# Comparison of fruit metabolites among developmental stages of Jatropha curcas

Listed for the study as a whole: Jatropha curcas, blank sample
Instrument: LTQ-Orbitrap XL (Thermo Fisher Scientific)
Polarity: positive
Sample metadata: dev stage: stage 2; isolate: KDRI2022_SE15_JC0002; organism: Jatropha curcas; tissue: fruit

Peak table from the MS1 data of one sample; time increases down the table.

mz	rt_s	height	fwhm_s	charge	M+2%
504.065	986	6.8e4	9	-	-
318.166	988	1.0e5	10	-	-
260.160	988	9.6e4	10	-	-
290.522	988	7.5e4	13	-	-
318.202	988	7.2e4	10	-	-
274.176	990	3.0e5	8	-	-
572.292	990	1.9e5	10	-	-
362.192	990	1.3e5	10	-	-
346.132	990	7.9e4	10	-	-
280.129	992	3.1e5	10	1	-
546.313	992	2.4e5	8	1	-
332.181	992	1.8e5	10	-	-
286.128	992	1.2e5	10	-	-
146.117	992	1.2e5	11	-	-
334.197	992	8.1e4	10	-	-
145.050	994	6.7e5	119	-	-
256.039	994	1.5e5	9	-	-
186.076	994	1.2e5	11	-	-
290.171	994	8.7e4	10	-	-
403.255	994	7.2e4	7	-	-
184.068	994	6.5e4	13	-	-
298.097	996	3.5e5	7	1	-
376.171	996	1.9e5	7	-	-
453.139	996	6.5e4	7	-	-
294.145	998	2.1e5	9	1	-
793.383	1000	9.0e4	7	2	-
177.034	1001	5.3e5	109	-	-
413.141	1001	1.8e5	7	-	-
386.202	1001	1.3e5	9	-	-
338.171	1001	1.2e5	9	-	-
334.139	1001	1.1e5	9	-	-
822.136	1001	1.0e5	9	1	-
787.099	1001	7.7e4	11	-	-
360.213	1001	6.9e4	11	-	-
263.142	1001	6.7e4	7	-	-
163.039	1003	2.9e5	8	-	-
390.187	1003	1.1e5	8	-	-
312.108	1003	7.2e4	15	-	-
742.859	1005	2.7e5	8	2	-
192.581	1005	1.9e5	10	2	-
332.181	1005	1.5e5	10	-	-
425.066	1005	1.2e5	10	-	-
150.055	1005	8.9e4	10	-	-
714.348	1005	7.8e4	8	2	-
370.633	1005	7.7e4	8	-	-
447.245	1007	3.7e5	10	1	-
191.091	1007	2.7e5	10	-	-
173.081	1007	1.9e5	10	-	-
478.250	1007	1.5e5	8	-	-
243.095	1007	1.1e5	10	-	-
261.055	1007	8.7e4	8	-	-
483.206	1007	6.5e4	8	-	-
223.108	1009	5.1e5	10	1	-
818.104	1009	4.4e5	102	1	13
132.004	1009	7.6e4	176	-	-
448.229	1009	6.5e4	8	-	-
395.156	1011	6.5e5	10	1	-
302.207	1011	1.1e5	11	-	-
297.139	1011	7.6e4	8	-	-
503.282	1011	7.1e4	7	-	-
271.790	1013	4.1e5	7	3	-
407.182	1013	2.3e5	9	2	-
374.228	1013	2.3e5	9	1	-
274.092	1013	1.5e5	10	-	-
229.071	1013	1.2e5	9	-	-
411.700	1013	8.8e4	19	2	-
541.281	1015	1.8e5	123	-	-
187.144	1015	9.4e4	7	-	-
121.122	1017	4.9e5	189	-	-
444.107	1017	3.8e5	7	1	-
267.134	1017	2.3e5	9	-	-
784.070	1017	1.1e5	60	-	-
629.171	1018	9.9e4	11	1	-
537.209	1018	8.6e4	7	-	-
611.160	1020	1.3e5	11	1	-
237.123	1022	3.2e5	7	-	-
235.144	1022	3.1e5	7	-	-
485.092	1022	1.0e5	9	1	-
342.176	1022	7.3e4	9	-	-
280.129	1022	7.0e4	7	-	-
135.102	1024	4.4e5	6	-	-
285.097	1028	2.1e5	9	-	-
435.128	1028	1.8e5	9	-	-
905.271	1028	1.7e5	7	-	-
1036.481	1028	1.1e5	9	2	-
308.676	1028	1.0e5	11	2	-
470.165	1028	1.0e5	11	1	-
379.160	1029	4.2e5	7	1	-
1013.271	1029	3.2e5	9	1	21
397.170	1029	3.1e5	7	1	-
523.102	1029	2.9e5	9	1	-
414.197	1029	2.3e5	9	-	-
152.128	1029	1.3e5	11	-	-
180.159	1029	1.1e5	12	-	-
417.118	1029	1.1e5	9	-	-
157.083	1029	1.1e5	11	-	-
307.081	1029	9.7e4	9	-	-
316.061	1029	9.2e4	9	-	-
669.124	1029	8.4e4	14	1	-
187.108	1029	7.0e4	11	-	-
